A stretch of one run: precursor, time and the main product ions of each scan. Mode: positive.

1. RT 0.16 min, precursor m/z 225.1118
#m/z (Th),Relative intensity
67.0542,582
69.0699,715
81.0698,907
83.0853,494
95.0854,999
109.1010,763
123.0438,935
135.0439,618
189.1635,652
225.1096,706

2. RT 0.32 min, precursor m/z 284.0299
#m/z (Th),Relative intensity
57.0700,49
69.0699,47
71.0854,47
98.9863,45
116.9968,52
135.0077,49
152.0564,999
187.0189,105
215.0083,109
233.0189,150

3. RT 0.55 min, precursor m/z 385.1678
#m/z (Th),Relative intensity
139.0724,131
151.0723,999
153.0881,136
163.0721,106
165.0879,189
183.0983,70
195.0989,74
252.0728,84
292.0891,31
321.1153,62

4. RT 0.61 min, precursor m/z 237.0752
#m/z (Th),Relative intensity
69.0343,295
120.0805,202
153.0542,961
163.0749,140
172.0963,127
191.0698,238
193.0491,471
197.0804,127
219.0646,794
237.0733,999

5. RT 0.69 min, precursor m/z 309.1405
#m/z (Th),Relative intensity
136.0615,733
139.0724,113
151.0723,214
152.0563,85
205.0804,999
207.0649,71
230.9821,86
237.1064,781
249.1066,873
286.0863,74

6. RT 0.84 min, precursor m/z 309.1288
#m/z (Th),Relative intensity
136.0616,820
205.0805,70
207.0648,54
230.9822,51
231.0648,58
237.1068,56
245.0469,57
249.1062,65
286.0871,68
309.1305,999

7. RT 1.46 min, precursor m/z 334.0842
#m/z (Th),Relative intensity
158.9736,108
176.9842,57
252.0306,72
270.0417,745
288.0522,904
289.0543,64
293.0576,999
294.0608,99
311.0680,240
334.0843,53

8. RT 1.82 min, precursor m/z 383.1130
#m/z (Th),Relative intensity
130.0650,87
190.0863,105
259.0204,229
289.0312,836
290.0344,248
291.0273,161
301.0313,999
302.0343,255
303.0286,190
319.0390,146

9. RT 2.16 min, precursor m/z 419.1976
#m/z (Th),Relative intensity
70.9694,59
132.1048,30
134.9470,30
139.0723,61
161.0543,43
193.0815,48
205.0805,590
237.1065,61
249.1065,999
419.2000,244

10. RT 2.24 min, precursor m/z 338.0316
#m/z (Th),Relative intensity
121.0647,48
133.0646,53
207.0102,129
223.0048,999
224.0074,57
226.9507,39
240.9663,88
250.9997,189
269.0100,171
297.0052,269

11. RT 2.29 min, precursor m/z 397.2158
#m/z (Th),Relative intensity
139.0724,408
141.0879,196
151.0724,867
153.0879,869
165.0879,999
181.0829,254
183.0986,656
195.0984,722
227.1243,173
333.1630,351

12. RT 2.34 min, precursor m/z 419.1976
#m/z (Th),Relative intensity
161.0540,56
193.0805,42
205.0804,452
206.0833,22
237.1065,103
249.1064,999
250.1077,50
419.1999,145

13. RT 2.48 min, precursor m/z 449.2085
#m/z (Th),Relative intensity
161.0542,97
173.0542,342
205.0804,671
217.0795,50
237.1058,286
249.1064,975
387.1718,999
387.2211,48
388.1736,58
419.1966,174

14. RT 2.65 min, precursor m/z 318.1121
#m/z (Th),Relative intensity
102.0911,63
229.0731,43
236.0598,32
243.0249,52
254.0686,102
272.0800,999
273.0852,56
290.0905,290
291.0936,33
295.0954,71

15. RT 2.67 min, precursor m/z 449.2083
#m/z (Th),Relative intensity
161.0543,92
173.0543,133
205.0805,300
217.0806,169
237.1070,114
249.1066,999
250.1089,62
387.1713,399
388.1753,32
419.1981,116

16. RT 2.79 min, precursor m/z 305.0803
#m/z (Th),Relative intensity
69.0334,43
113.0594,999
114.0628,87
199.0531,36
236.0588,44
238.0745,45
254.0695,159
282.0641,126
287.1644,39
300.0747,53

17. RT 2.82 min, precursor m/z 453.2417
#m/z (Th),Relative intensity
151.0724,499
163.0726,37
165.0880,735
166.0905,26
195.0986,999
196.1020,47
197.1141,36
227.1248,263
271.1507,31
453.2454,21

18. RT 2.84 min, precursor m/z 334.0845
#m/z (Th),Relative intensity
158.9737,109
252.0314,65
257.0796,70
265.0377,138
270.0414,697
288.0521,873
293.0575,999
294.0609,100
311.0678,289
334.0834,124

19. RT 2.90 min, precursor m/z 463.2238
#m/z (Th),Relative intensity
205.0803,176
237.1064,140
249.1064,999
250.1092,56
463.2237,209

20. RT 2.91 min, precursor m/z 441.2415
#m/z (Th),Relative intensity
139.0724,78
151.0723,155
153.0880,999
165.0879,955
177.0877,81
181.0829,182
183.0985,697
195.0985,982
227.1247,132
345.1631,374

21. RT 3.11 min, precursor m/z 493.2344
#m/z (Th),Relative intensity
192.0329,340
205.0802,135
210.0434,275
236.0227,113
249.1065,999
254.0337,99
261.1068,65
382.0946,65
431.1978,188
463.2233,114

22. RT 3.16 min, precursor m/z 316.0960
#m/z (Th),Relative intensity
156.1379,54
177.0067,98
234.0424,55
252.0535,167
270.0643,999
271.0676,67
283.1071,336
284.1105,98
288.0747,344
293.0802,135

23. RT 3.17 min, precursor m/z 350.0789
#m/z (Th),Relative intensity
143.0939,65
211.9636,164
250.0152,78
268.0261,999
269.0303,73
286.0366,501
304.0471,86
309.0525,631
327.0629,176
350.0792,94

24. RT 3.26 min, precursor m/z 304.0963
#m/z (Th),Relative intensity
113.0594,98
197.0481,28
215.0582,22
222.0423,29
240.0534,147
258.0643,999
259.0678,49
276.0748,264
281.0802,84

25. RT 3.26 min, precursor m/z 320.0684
#m/z (Th),Relative intensity
158.9735,59
238.0146,64
256.0261,643
257.0285,38
274.0367,682
275.0396,48
279.0419,999
280.0449,78
297.0524,206
320.0686,97

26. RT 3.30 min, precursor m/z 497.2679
#m/z (Th),Relative intensity
151.0723,105
163.0722,47
165.0879,821
177.0878,50
195.0984,999
196.1017,40
207.0984,54
239.1242,41
271.1508,71
289.1612,50

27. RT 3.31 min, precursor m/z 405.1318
#m/z (Th),Relative intensity
240.0535,143
258.0642,999
259.0678,59
276.0747,227
281.0799,74
348.0882,164
349.0960,307
362.1041,274
363.1117,213
386.2021,53

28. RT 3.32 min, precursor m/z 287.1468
#m/z (Th),Relative intensity
113.0595,493
151.0723,209
163.0723,999
165.0544,52
165.0879,65
181.0829,306
195.0986,121
225.1090,157
242.0866,76
265.1026,100

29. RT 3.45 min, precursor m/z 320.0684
#m/z (Th),Relative intensity
140.0703,171
158.9736,75
163.0724,65
238.0146,63
256.0261,677
274.0367,725
279.0419,999
280.0448,83
297.0524,237
320.0682,160

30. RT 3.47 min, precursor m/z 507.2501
#m/z (Th),Relative intensity
102.0912,124
151.0725,47
202.1799,204
249.1066,999
250.1097,54
281.1328,183
293.1326,79
325.1584,76
337.1586,299
507.2501,286

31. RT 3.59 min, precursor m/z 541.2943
#m/z (Th),Relative intensity
151.0724,296
163.0723,299
165.0880,926
177.0879,928
195.0985,999
207.0984,994
227.1244,77
239.1246,274
283.1507,543
301.1609,160

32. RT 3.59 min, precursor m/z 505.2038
#m/z (Th),Relative intensity
139.0730,116
151.0724,472
153.0880,109
183.0986,111
184.0965,547
255.0645,176
273.0752,999
411.1398,133
455.1661,162
473.1768,136

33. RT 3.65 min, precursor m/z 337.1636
#m/z (Th),Relative intensity
119.0853,506
161.0957,999
179.1063,902
255.1373,625
278.0919,500
283.1322,593
301.1426,750
303.0493,591
319.1534,720
337.1613,709

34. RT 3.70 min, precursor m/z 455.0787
#m/z (Th),Relative intensity
259.0747,39
287.0696,999
288.0742,166
307.0593,56
315.0644,864
316.0710,449
317.0762,51
333.0747,149
437.0679,37
455.0789,39

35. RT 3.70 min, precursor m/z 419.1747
#m/z (Th),Relative intensity
336.0400,22
345.0161,30
360.0394,22
362.1042,377
363.1108,151
377.0415,20
378.0498,290
401.1952,125
402.1984,19
419.1713,999

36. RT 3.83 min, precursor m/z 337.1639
#m/z (Th),Relative intensity
119.0853,184
133.1009,202
161.0957,514
175.1113,270
177.1270,289
179.1061,237
283.1320,199
301.1423,256
319.1530,587
337.1594,999

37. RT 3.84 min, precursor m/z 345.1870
#m/z (Th),Relative intensity
163.0723,551
165.0881,41
177.0879,999
178.0921,36
187.1477,36
203.1041,48
204.1073,73
207.0984,586
239.1245,82
269.1347,42

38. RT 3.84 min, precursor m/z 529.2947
#m/z (Th),Relative intensity
163.0723,207
165.0879,441
177.0879,869
195.0985,515
207.0984,999
223.1296,130
239.1245,226
253.1400,139
283.1506,518
301.1609,116

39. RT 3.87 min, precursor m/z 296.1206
#m/z (Th),Relative intensity
193.0492,271
203.1063,553
213.0907,183
217.0854,393
231.1016,390
241.0853,873
242.0887,250
259.0958,999
260.0998,284
277.1064,537

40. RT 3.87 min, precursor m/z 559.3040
#m/z (Th),Relative intensity
151.0724,146
163.0723,325
165.0880,221
177.0879,702
195.0986,381
207.0985,999
239.1246,240
269.1350,251
283.1508,334
301.1613,140

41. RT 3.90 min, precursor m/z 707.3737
#m/z (Th),Relative intensity
247.1662,290
248.1696,24
343.1502,33
387.2130,999
388.2165,115

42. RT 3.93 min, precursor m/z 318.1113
#m/z (Th),Relative intensity
148.0753,26
168.1015,25
229.0741,28
236.0578,38
254.0691,137
272.0800,999
273.0834,62
277.0850,33
290.0905,238
295.0957,140

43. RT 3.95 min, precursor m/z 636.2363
#m/z (Th),Relative intensity
124.0391,49
180.1015,67
278.0495,184
439.1331,191
440.1359,38
442.0836,88
456.1494,66
457.1437,853
458.1460,128
636.2374,999

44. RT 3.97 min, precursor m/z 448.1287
#m/z (Th),Relative intensity
193.0706,44
236.0888,125
336.0032,240
345.0157,120
350.0547,52
374.0551,62
392.0653,999
393.0682,120
405.1621,99
448.1272,546

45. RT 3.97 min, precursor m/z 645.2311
#m/z (Th),Relative intensity
278.9817,22
334.9950,23
336.0031,175
345.0157,69
350.0550,30
374.0551,48
392.0654,999
393.0682,92
448.1279,769
449.1310,98

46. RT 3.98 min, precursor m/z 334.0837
#m/z (Th),Relative intensity
158.9735,89
176.9841,49
252.0302,69
270.0417,707
288.0521,712
289.0538,55
293.0574,999
294.0603,97
311.0680,207
334.0845,200

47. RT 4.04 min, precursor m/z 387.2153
#m/z (Th),Relative intensity
163.0361,39
229.1557,74
245.1510,9
246.1543,11
247.1663,243
248.1697,21
318.1669,10
369.2029,123
370.2058,17
387.2111,999

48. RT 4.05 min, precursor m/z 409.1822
#m/z (Th),Relative intensity
139.0363,405
198.1123,61
275.1249,999
276.1284,76
373.1609,246
390.1976,106
391.0473,80
391.1688,386
392.1715,50
409.1766,820

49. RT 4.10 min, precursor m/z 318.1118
#m/z (Th),Relative intensity
168.1015,152
229.0741,29
236.0577,37
254.0690,134
272.0800,999
273.0835,61
277.0849,29
290.0905,269
295.0957,126

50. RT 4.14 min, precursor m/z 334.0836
#m/z (Th),Relative intensity
158.9735,90
161.0957,77
252.0302,66
270.0417,634
288.0522,689
293.0575,999
294.0604,94
311.0680,213
317.1375,91
334.0838,179

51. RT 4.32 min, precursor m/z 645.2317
#m/z (Th),Relative intensity
334.9946,25
336.0030,180
345.0154,63
350.0543,28
374.0548,43
392.0653,999
393.0683,100
448.1278,805
449.1306,91

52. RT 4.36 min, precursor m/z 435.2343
#m/z (Th),Relative intensity
177.0907,47
234.1483,66
315.1558,270
379.0528,115
399.1768,290
400.1803,48
403.2088,300
404.2115,50
417.1873,143
435.2378,999

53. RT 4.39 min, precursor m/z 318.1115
#m/z (Th),Relative intensity
161.0957,113
175.1114,48
186.0546,48
204.0652,101
254.0690,118
272.0801,999
273.0835,64
277.0862,46
290.0906,265
295.0958,196

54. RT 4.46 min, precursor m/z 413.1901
#m/z (Th),Relative intensity
177.0518,96
189.0154,18
241.1197,46
247.1670,18
259.1299,287
260.1332,28
331.1613,25
334.1995,17
373.1715,35
413.1927,999

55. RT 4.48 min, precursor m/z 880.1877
#m/z (Th),Relative intensity
336.0031,147
345.0156,59
374.0547,45
392.0652,999
393.0681,109
448.1277,852
449.1310,110
508.0006,65
564.0631,68
683.0835,116

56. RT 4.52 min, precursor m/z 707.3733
#m/z (Th),Relative intensity
247.1663,369
248.1696,32
343.1505,36
387.2130,999
388.2165,117

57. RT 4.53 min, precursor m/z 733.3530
#m/z (Th),Relative intensity
177.0518,36
259.1299,139
343.1505,22
413.1922,999
414.1955,144

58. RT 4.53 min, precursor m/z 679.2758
#m/z (Th),Relative intensity
179.1062,227
237.0792,268
255.0898,148
283.1321,61
319.1530,101
359.1154,374
377.1259,999
378.1293,98
400.1418,122
679.2757,614

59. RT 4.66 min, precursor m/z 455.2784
#m/z (Th),Relative intensity
69.0699,338
71.0491,596
81.0697,388
111.0803,565
121.1010,358
189.0907,999
279.1377,528
281.1534,369
437.2704,487
455.2840,799

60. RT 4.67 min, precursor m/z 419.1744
#m/z (Th),Relative intensity
324.1017,11
362.1042,51
363.1122,86
364.1147,11
378.0495,17
383.1821,15
401.1927,408
402.1955,59
419.1703,999

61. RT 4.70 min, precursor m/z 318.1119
#m/z (Th),Relative intensity
147.0913,42
236.0575,44
254.0689,120
257.0802,97
258.0837,32
272.0800,999
273.0835,62
277.0853,50
290.0905,286
295.0957,225

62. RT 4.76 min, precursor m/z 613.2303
#m/z (Th),Relative intensity
274.0644,480
276.0799,435
294.0906,338
307.0129,550
335.0077,322
391.0701,663
398.1162,396
416.1269,999
473.1846,754
613.2305,493

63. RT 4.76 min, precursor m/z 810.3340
#m/z (Th),Relative intensity
274.0642,270
276.0800,298
294.0905,277
307.0129,308
391.0703,507
392.0705,292
398.1164,319
416.1270,781
473.1845,635
613.2310,999

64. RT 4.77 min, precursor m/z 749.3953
#m/z (Th),Relative intensity
178.0835,151
245.1506,31
327.1670,52
345.1775,459
346.1807,53
385.1977,121
386.2010,109
387.1878,999
388.1909,127

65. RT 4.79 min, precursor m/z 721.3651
#m/z (Th),Relative intensity
177.0518,252
178.0834,166
203.1038,226
327.1670,60
345.1775,533
346.1808,53
357.1662,999
358.1695,274
387.1879,957
388.1907,118

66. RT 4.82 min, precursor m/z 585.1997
#m/z (Th),Relative intensity
310.0644,197
356.0694,654
376.0900,197
388.0959,739
391.0731,156
406.0937,547
431.1377,772
448.0821,185
463.1061,175
585.1998,999

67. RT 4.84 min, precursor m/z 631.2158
#m/z (Th),Relative intensity
273.0752,92
336.0032,136
345.0154,84
378.0498,935
379.0533,95
392.0653,651
393.0676,67
434.1114,999
435.1130,128
448.1278,454

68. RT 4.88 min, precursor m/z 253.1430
#m/z (Th),Relative intensity
133.1009,371
161.0957,381
175.1114,744
189.1271,462
193.1220,791
203.1063,515
207.1375,570
217.1219,624
235.1323,999
253.1412,522

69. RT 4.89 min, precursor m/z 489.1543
#m/z (Th),Relative intensity
278.9818,38
336.0030,211
345.0157,102
350.0548,40
374.0551,54
391.0569,36
392.0652,999
393.0681,111
448.1277,657
449.1309,85

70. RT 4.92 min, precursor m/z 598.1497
#m/z (Th),Relative intensity
243.0648,999
247.0597,85
271.0596,471
275.0545,351
293.0650,252
505.1053,937
506.1082,121
523.1160,745
524.1192,108
563.1175,135

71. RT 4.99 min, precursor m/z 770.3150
#m/z (Th),Relative intensity
322.0602,197
336.0034,161
350.0550,624
392.0654,999
393.0682,127
419.1259,486
448.1279,688
517.1495,556
573.2117,903
574.2147,158

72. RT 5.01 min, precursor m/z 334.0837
#m/z (Th),Relative intensity
60.0433,47
158.9736,90
252.0298,65
257.0803,116
270.0417,601
288.0522,624
293.0576,999
294.0604,84
311.0681,228
334.0834,304

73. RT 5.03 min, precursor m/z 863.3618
#m/z (Th),Relative intensity
336.0030,133
392.0654,999
393.0681,103
438.2240,109
448.1282,891
469.1535,122
576.2268,106
604.2219,136
622.2313,138
666.2581,123

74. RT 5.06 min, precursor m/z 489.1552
#m/z (Th),Relative intensity
165.1270,43
278.9817,37
336.0030,217
345.0157,99
350.0547,41
374.0549,58
392.0652,999
393.0681,116
448.1277,639
449.1308,95

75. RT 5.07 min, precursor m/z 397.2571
#m/z (Th),Relative intensity
95.0854,330
119.0853,390
175.1478,264
185.1322,243
203.1427,339
221.1531,405
287.1999,425
361.2375,374
379.2491,351
397.2552,999

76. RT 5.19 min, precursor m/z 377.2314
#m/z (Th),Relative intensity
95.0490,570
119.0853,396
123.0438,670
145.1009,510
147.1165,422
187.1478,470
299.1995,518
341.2107,464
359.2213,999
377.2281,666

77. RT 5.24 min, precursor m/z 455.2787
#m/z (Th),Relative intensity
71.0855,338
81.0697,340
95.0854,358
99.0803,310
121.1009,316
123.1166,309
139.1115,325
173.0957,412
437.2668,653
455.2734,999

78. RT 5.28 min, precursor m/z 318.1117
#m/z (Th),Relative intensity
123.0437,34
236.0580,41
254.0691,108
272.0799,999
273.0835,61
277.0856,50
290.0904,315
295.0956,256
313.1065,34
318.1121,51

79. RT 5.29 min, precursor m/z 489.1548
#m/z (Th),Relative intensity
278.9816,33
334.9945,32
336.0029,203
345.0156,97
350.0546,38
374.0548,56
392.0651,999
393.0680,112
448.1276,704
449.1307,103

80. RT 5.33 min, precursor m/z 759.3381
#m/z (Th),Relative intensity
259.0998,154
277.1104,418
295.1209,128
300.1263,71
399.1465,308
417.1573,999
418.1608,128
435.1678,66
440.1731,235
759.3379,498

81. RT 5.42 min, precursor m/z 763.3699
#m/z (Th),Relative intensity
261.1145,92
279.1259,866
280.1293,74
297.1364,344
302.1417,116
401.1620,425
419.1727,999
420.1763,150
442.1887,198
763.3686,462

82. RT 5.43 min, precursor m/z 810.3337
#m/z (Th),Relative intensity
307.0128,344
335.0075,193
385.1973,394
391.0701,645
392.0696,314
398.1163,224
416.1265,361
473.1845,222
613.2309,999
614.2339,204

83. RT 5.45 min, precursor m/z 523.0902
#m/z (Th),Relative intensity
345.0045,46
362.0072,129
363.0142,53
411.0135,74
428.0181,42
466.0207,54
467.0286,622
468.0315,91
505.1057,159
523.0914,999

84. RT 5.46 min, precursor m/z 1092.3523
#m/z (Th),Relative intensity
278.9818,23
334.9945,24
336.0030,170
345.0156,75
350.0548,30
374.0549,43
392.0652,999
393.0680,96
448.1277,874
449.1309,93

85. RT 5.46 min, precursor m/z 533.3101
#m/z (Th),Relative intensity
67.0542,304
85.0646,749
95.0490,395
113.0595,999
269.1895,590
299.2361,388
411.2883,590
457.2571,449
515.2994,989
533.3145,519

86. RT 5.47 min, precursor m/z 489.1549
#m/z (Th),Relative intensity
278.9817,39
334.9948,36
336.0030,216
345.0156,101
350.0547,42
374.0549,54
392.0651,999
393.0681,120
448.1277,699
449.1307,111

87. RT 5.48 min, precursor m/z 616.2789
#m/z (Th),Relative intensity
362.1038,45
363.1113,35
419.1746,999
420.1777,106

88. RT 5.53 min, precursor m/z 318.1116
#m/z (Th),Relative intensity
229.0741,29
236.0577,39
254.0690,108
272.0800,999
273.0833,61
277.0857,61
290.0904,298
295.0957,285
313.1062,34
318.1124,58

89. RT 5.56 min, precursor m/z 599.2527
#m/z (Th),Relative intensity
307.0129,718
335.0078,403
363.0751,183
384.1373,143
391.0702,999
392.0769,379
432.0965,218
459.2058,144
581.2418,132
599.2516,650

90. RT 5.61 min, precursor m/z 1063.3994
#m/z (Th),Relative intensity
336.0030,30
363.1119,33
392.0652,186
419.1742,999
420.1774,103
448.1275,168

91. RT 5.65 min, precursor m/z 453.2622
#m/z (Th),Relative intensity
71.0854,689
81.0697,756
95.0853,672
137.0594,725
165.1270,996
187.0750,779
298.0702,986
379.2237,809
435.2510,776
453.2673,999

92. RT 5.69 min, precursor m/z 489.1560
#m/z (Th),Relative intensity
278.9816,36
334.9946,35
336.0029,225
345.0156,97
350.0547,42
374.0548,58
392.0651,999
393.0680,109
448.1276,673
449.1308,89

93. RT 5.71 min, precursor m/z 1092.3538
#m/z (Th),Relative intensity
278.9813,22
334.9943,25
336.0028,176
345.0154,75
350.0543,30
374.0547,47
392.0649,999
393.0678,100
448.1273,864
449.1303,104

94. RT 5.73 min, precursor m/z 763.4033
#m/z (Th),Relative intensity
212.9714,372
230.9820,471
286.0605,574
287.0429,253
310.0595,221
311.0681,614
312.0758,822
392.0655,999
448.1280,781
566.3000,667

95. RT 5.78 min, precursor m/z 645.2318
#m/z (Th),Relative intensity
334.9953,21
336.0031,166
345.0159,59
350.0547,27
374.0554,44
392.0654,933
393.0681,90
448.1279,999
449.1310,123

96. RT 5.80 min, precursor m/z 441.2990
#m/z (Th),Relative intensity
69.0698,414
71.0855,418
81.0697,999
83.0853,312
95.0854,637
123.1166,979
227.1425,410
405.2796,420
423.2921,417
441.3027,871

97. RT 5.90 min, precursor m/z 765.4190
#m/z (Th),Relative intensity
212.9713,336
230.9819,408
286.0604,574
287.0424,202
311.0679,583
312.0757,748
392.0654,999
448.1279,736
507.2625,208
568.3153,528

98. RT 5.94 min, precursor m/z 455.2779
#m/z (Th),Relative intensity
69.0698,635
81.0697,710
83.0854,605
95.0853,735
107.0854,545
109.1010,587
121.1009,645
135.1165,999
437.2665,656
455.2841,752

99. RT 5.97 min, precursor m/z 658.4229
#m/z (Th),Relative intensity
60.0809,188
127.0322,336
185.0978,310
186.1056,683
230.0953,999
392.0655,127
393.0681,129
448.1282,80
449.1310,129
578.4122,311

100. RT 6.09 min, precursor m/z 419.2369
#m/z (Th),Relative intensity
135.0802,503
267.1372,60
362.1051,47
363.1121,62
369.2025,82
383.2178,113
387.2132,684
388.2166,116
401.2286,139
419.2403,999

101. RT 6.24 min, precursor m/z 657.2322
#m/z (Th),Relative intensity
336.0031,139
345.0154,46
350.0550,20
374.0555,41
392.0653,999
393.0682,105
448.1279,857
449.1308,118
460.1278,42
657.2316,37

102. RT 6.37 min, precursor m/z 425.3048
#m/z (Th),Relative intensity
69.0699,338
71.0854,251
81.0698,302
83.0854,186
95.0854,275
107.0853,246
121.1009,198
269.1893,194
407.2969,260
425.3078,999

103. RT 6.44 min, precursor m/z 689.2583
#m/z (Th),Relative intensity
336.0031,170
348.0027,146
392.0654,999
393.0682,106
404.0655,235
405.0724,132
436.0917,136
448.1280,744
460.1279,159
492.1542,471

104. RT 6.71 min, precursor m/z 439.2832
#m/z (Th),Relative intensity
69.0698,385
81.0697,336
83.0853,308
95.0853,328
99.0803,287
107.0853,422
121.1009,284
189.0907,771
421.2727,454
439.2807,999

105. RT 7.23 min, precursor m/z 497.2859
#m/z (Th),Relative intensity
220.0938,48
325.2137,17
353.2077,27
371.2182,307
372.2214,39
397.2332,16
412.2437,18
465.3004,11
479.2738,15
497.2832,999

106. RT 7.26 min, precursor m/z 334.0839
#m/z (Th),Relative intensity
158.9735,86
252.0308,70
257.0804,126
270.0418,638
287.0560,96
288.0523,777
293.0577,999
294.0605,95
311.0683,260
334.0842,485

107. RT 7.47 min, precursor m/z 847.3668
#m/z (Th),Relative intensity
201.1633,128
336.0032,147
345.0164,64
392.0652,999
393.0681,119
432.0963,193
448.1278,652
449.1324,134
476.1228,225
606.2378,98

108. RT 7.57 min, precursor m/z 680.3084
#m/z (Th),Relative intensity
364.0713,150
412.1559,382
421.1415,148
438.1432,218
465.1308,999
466.1335,146
609.2599,736
610.2627,149
637.2915,227
680.3082,285

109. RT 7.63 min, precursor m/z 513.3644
#m/z (Th),Relative intensity
59.0493,25
69.0698,35
133.1010,39
178.0837,28
220.0939,721
221.0968,41
316.2602,152
379.3364,45
385.2347,35
513.3685,999

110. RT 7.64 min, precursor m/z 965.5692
#m/z (Th),Relative intensity
355.2236,245
356.2265,28
481.2912,999
482.2942,152
507.2706,999
508.2739,204

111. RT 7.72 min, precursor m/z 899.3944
#m/z (Th),Relative intensity
412.1560,384
421.1407,139
438.1434,215
465.1307,981
466.1337,126
609.2599,999
610.2626,214
637.2912,313
680.3091,704
681.3116,159

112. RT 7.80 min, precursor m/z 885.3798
#m/z (Th),Relative intensity
412.1562,525
424.1283,239
451.1149,802
465.1307,639
595.2450,999
609.2595,698
623.2757,314
666.2942,709
680.3092,556
885.3745,231

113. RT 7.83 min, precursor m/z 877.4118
#m/z (Th),Relative intensity
364.0707,320
392.0648,824
412.1558,324
438.1439,818
448.1275,953
465.1308,999
609.2597,746
621.2701,523
662.2991,442
680.3086,867

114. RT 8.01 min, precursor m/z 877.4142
#m/z (Th),Relative intensity
364.0707,300
392.0652,819
412.1561,272
438.1435,816
448.1275,883
465.1308,999
483.2052,301
609.2597,758
662.3000,427
680.3091,900

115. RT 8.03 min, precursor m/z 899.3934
#m/z (Th),Relative intensity
412.1558,392
438.1434,221
465.1307,942
466.1331,128
609.2596,999
610.2632,228
637.2906,269
680.3087,698
681.3115,181
899.3940,144

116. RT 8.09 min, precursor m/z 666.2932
#m/z (Th),Relative intensity
398.1401,173
407.1255,142
412.1561,241
424.1277,255
451.1151,999
452.1178,110
595.2449,882
596.2480,167
623.2755,264
666.2939,375

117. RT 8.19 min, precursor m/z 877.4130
#m/z (Th),Relative intensity
364.0706,358
392.0652,813
412.1558,246
438.1435,946
448.1276,999
465.1307,898
483.2057,306
609.2596,737
662.2990,602
680.3089,931

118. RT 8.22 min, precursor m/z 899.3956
#m/z (Th),Relative intensity
412.1561,392
438.1433,242
465.1308,972
466.1339,138
609.2598,999
610.2633,230
637.2915,316
680.3091,716
681.3121,175
899.3948,138

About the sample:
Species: Alternaria
Acquired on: Q Exactive
Material: fungal culture extract
Time: 3 weeks
Method: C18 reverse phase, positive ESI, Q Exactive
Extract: ethyl acetate
Dataset: Chemical and Genetic Fungal Diversity
